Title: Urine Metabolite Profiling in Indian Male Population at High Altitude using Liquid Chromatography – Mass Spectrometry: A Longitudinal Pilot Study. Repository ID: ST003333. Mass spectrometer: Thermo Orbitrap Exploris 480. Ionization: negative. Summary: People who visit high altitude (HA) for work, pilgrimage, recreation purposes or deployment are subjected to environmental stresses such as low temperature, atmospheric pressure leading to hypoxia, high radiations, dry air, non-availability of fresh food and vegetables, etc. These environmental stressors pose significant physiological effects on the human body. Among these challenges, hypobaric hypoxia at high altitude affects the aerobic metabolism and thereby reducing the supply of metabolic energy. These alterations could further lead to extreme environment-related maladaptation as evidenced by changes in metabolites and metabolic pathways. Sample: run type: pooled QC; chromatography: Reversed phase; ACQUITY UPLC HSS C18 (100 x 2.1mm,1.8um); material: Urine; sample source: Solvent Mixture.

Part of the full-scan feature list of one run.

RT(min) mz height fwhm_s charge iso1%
4.55 389.1073 5.7e6 7 - -
4.55 475.0533 5.5e6 6 1 19
4.55 203.0818 5.1e6 5 - -
4.55 345.0812 3.8e6 4 - -
4.55 563.0692 3.7e6 4 - -
4.55 395.0273 3.7e6 5 - -
4.55 395.1177 3.5e6 4 - -
4.55 544.0742 2.4e6 5 - -
4.55 322.0049 2.3e6 4 - -
4.57 301.0553 1.3e7 5 1 23
4.57 311.0761 8.8e6 5 - -
4.57 347.0870 7.0e6 5 - -
4.57 100.0038 5.9e6 5 - -
4.57 333.0815 5.2e6 5 - -
4.57 183.0292 5.0e6 5 - -
4.57 316.1502 3.8e6 5 - -
4.57 332.0434 3.4e6 5 - -
4.57 271.0812 3.2e6 5 - -
4.57 339.0706 2.8e6 5 - -
4.57 259.0748 2.5e6 5 - -
4.59 391.0260 1.5e7 6 1 13
4.59 278.0692 4.7e6 7 - -
4.59 336.1188 3.3e6 4 - -
4.59 424.1960 2.6e6 5 - -
4.60 305.0324 1.9e7 6 1 15
4.60 268.0816 1.4e7 7 1 14
4.60 228.0327 1.4e7 5 - -
4.60 654.2128 1.3e7 4 - -
4.60 175.0968 1.1e7 7 1 8
4.60 303.0168 8.4e6 5 1 14
4.60 397.0906 8.2e6 4 1 16
4.60 217.0167 7.0e6 5 - -
4.60 244.9751 6.6e6 5 - -
4.60 517.1112 6.0e6 4 - -
4.60 246.0973 5.5e6 4 - -
4.60 275.1125 5.2e6 7 - -
4.60 300.1213 5.2e6 3 - -
4.60 605.1635 4.8e6 4 - -
4.60 358.0765 4.4e6 5 - -
4.60 442.0795 4.2e6 6 - -
4.60 199.0604 3.8e6 5 - -
4.60 621.2366 3.7e6 4 - -
4.60 528.1634 2.9e6 4 - -
4.60 377.0532 2.9e6 5 - -
4.60 263.1125 2.9e6 4 - -
4.60 172.9868 2.5e6 5 - -
4.60 202.1076 2.5e6 6 - -
4.60 204.9804 2.4e6 13 - -
4.60 675.2594 2.3e6 4 - -
4.62 129.0554 1.1e7 5 1 5
4.62 372.0742 7.4e6 4 - -
4.62 279.0532 6.9e6 4 - -
4.62 173.0812 4.7e6 49 - -
4.62 547.1581 3.8e6 6 - -
4.62 306.9940 3.3e6 3 - -
4.62 327.1074 3.1e6 4 - -
4.62 516.0796 2.5e6 4 - -
4.62 528.1271 2.3e6 4 - -
4.64 214.1076 4.3e6 5 - -
4.64 459.1423 4.1e6 5 - -
4.64 310.0413 3.8e6 6 - -
4.64 387.1280 3.4e6 4 - -
4.64 570.1377 3.0e6 4 - -
4.64 363.1645 2.5e6 10 - -
4.64 252.0867 2.4e6 7 - -
4.65 229.1184 1.3e7 4 - -
4.65 253.1183 1.2e7 4 - -
4.65 119.0347 9.9e6 22 - -
4.65 231.0864 9.7e6 8 1 14
4.65 383.0968 8.9e6 4 1 19
4.65 245.0115 8.6e6 5 1 14
4.65 330.1658 6.7e6 5 - -
4.65 324.0218 6.6e6 4 - -
4.65 643.2332 5.2e6 4 - -
4.65 335.1335 4.4e6 5 - -
4.65 312.0713 3.7e6 4 - -
4.65 201.0760 3.1e6 14 - -
4.65 373.1124 3.1e6 16 1 18
4.65 302.0327 2.8e6 7 - -
4.65 227.1028 2.7e6 6 - -
4.65 180.0659 2.7e6 4 - -
4.65 403.1231 2.5e6 5 - -
4.67 258.0431 1.8e7 5 1 11
4.67 247.0271 1.8e7 9 1 8
4.67 373.0762 1.2e7 5 1 18
4.67 529.1178 1.1e7 7 1 22
4.67 385.1124 8.6e6 4 - -
4.67 688.1348 5.8e6 4 1 32
4.67 518.1131 5.8e6 5 - -
4.67 242.9958 5.4e6 5 - -
4.67 194.0815 4.7e6 5 - -
4.67 327.0709 4.6e6 5 - -
4.67 426.1023 3.0e6 5 - -
4.67 241.1072 2.8e6 7 - -
4.67 391.2069 2.5e6 6 - -
4.69 261.0870 1.9e7 4 1 12
4.69 225.0759 1.5e7 4 1 12
4.69 279.0975 1.4e7 5 1 15
4.69 209.0671 1.2e7 4 - -
4.69 234.0795 1.0e7 8 - -
4.69 160.0398 9.8e6 5 - -
4.69 151.0395 8.3e6 6 - -
4.69 291.0975 5.9e6 5 - -
4.69 215.9965 4.8e6 5 - -
4.69 415.1592 4.2e6 5 - -
4.69 347.1696 3.2e6 6 - -
4.69 436.1441 3.1e6 4 - -
4.69 331.0658 2.8e6 4 - -
4.69 165.0550 2.6e6 5 - -
4.69 237.0064 2.5e6 5 - -
4.69 127.0397 2.3e6 6 - -
4.71 215.0917 1.3e7 5 1 10
4.71 217.1073 1.1e7 9 1 16
4.71 139.0396 9.4e6 5 1 12
4.71 345.0812 5.8e6 5 1 20
4.71 219.9956 5.8e6 8 - -
4.71 329.0801 5.7e6 7 - -
4.71 343.0655 5.3e6 10 - -
4.71 246.0795 4.0e6 4 - -
4.71 318.0641 3.9e6 4 - -
4.71 205.0327 3.5e6 4 - -
4.71 366.0814 3.4e6 6 - -
4.71 374.1553 3.0e6 6 - -
4.71 366.1212 2.9e6 4 - -
4.71 248.0952 2.8e6 4 - -
4.72 401.1436 1.5e7 4 1 21
4.72 213.0760 1.1e7 5 1 13
4.72 197.8071 6.6e6 6 - -
4.72 216.0869 5.5e6 4 - -
4.72 259.1289 5.3e6 5 - -
4.72 718.1454 4.7e6 4 1 30
4.72 242.0118 4.1e6 6 - -
4.72 261.0426 3.2e6 5 - -
4.72 198.0763 2.9e6 4 - -
4.72 208.0606 2.9e6 5 - -
4.72 169.0863 2.8e6 6 - -
4.72 484.0569 2.3e6 5 - -
4.74 335.0971 1.3e7 5 1 17
4.74 272.0223 1.1e7 4 1 13
4.74 340.0706 7.2e6 4 - -
4.74 403.1956 6.6e6 4 - -
4.74 395.0272 5.4e6 6 1 17
4.74 195.8100 5.3e6 9 - -
4.74 159.0657 3.6e6 13 - -
4.74 199.8041 3.6e6 5 - -
4.74 304.0848 3.3e6 6 - -
4.74 226.0712 3.3e6 4 - -
4.74 331.1022 2.7e6 7 - -
4.74 329.0865 2.6e6 4 - -
4.74 487.1008 2.6e6 6 - -
4.76 246.9908 1.3e7 7 - -
4.76 292.0849 9.5e6 6 1 17
4.76 189.0757 5.7e6 6 - -
4.76 151.0606 3.7e6 7 - -
4.77 137.0604 1.7e7 4 1 7
4.77 153.0187 9.5e6 3 - -
4.77 212.0014 9.3e6 5 - -
4.77 268.0274 7.6e6 7 1 11
4.77 182.0274 5.7e6 7 - -
4.77 517.0935 3.8e6 4 - -
4.77 561.2101 3.7e6 4 - -
4.77 574.1575 3.5e6 4 - -
4.79 454.0907 1.9e7 4 1 18
4.79 519.1068 1.2e7 4 - -
4.79 586.1213 1.1e7 4 - -
4.79 497.1249 1.0e7 4 - -
4.79 510.0724 7.3e6 5 - -
4.79 249.0584 5.4e6 5 - -
4.79 303.0168 5.3e6 6 - -
4.79 346.0588 5.2e6 5 - -
4.79 391.1229 4.4e6 17 - -
4.79 422.0567 4.0e6 5 - -
4.79 226.3886 3.8e6 12 - -
4.79 363.1069 3.6e6 4 - -
4.79 461.1757 3.4e6 5 1 19
4.79 626.2103 2.7e6 5 1 42
4.79 263.0219 2.5e6 5 - -
4.79 157.0864 2.4e6 9 - -
4.80 189.0761 1.8e7 4 1 9
4.80 337.0552 1.3e7 4 1 16
4.80 401.1072 4.9e6 5 - -
4.80 604.1683 4.2e6 4 1 33
4.80 115.0397 3.6e6 4 - -
4.80 197.0447 3.1e6 6 - -
4.80 250.9678 3.0e6 5 - -
4.80 270.0405 2.9e6 6 - -
4.80 334.0954 2.6e6 5 - -
4.82 577.2162 1.9e7 4 1 22
4.82 355.1019 6.3e6 5 1 18
4.82 568.1683 6.3e6 4 - -
4.82 590.1640 5.3e6 4 - -
4.82 333.1542 2.9e6 5 - -
4.82 389.1437 2.4e6 5 - -
4.82 239.1028 2.3e6 4 - -
4.84 648.2597 1.5e7 4 1 25
4.84 285.0605 9.5e6 5 - -
4.84 109.0293 9.1e6 6 - -
4.84 439.1340 8.0e6 5 1 15
4.84 548.1536 5.1e6 4 - -
4.84 364.1265 4.4e6 4 - -
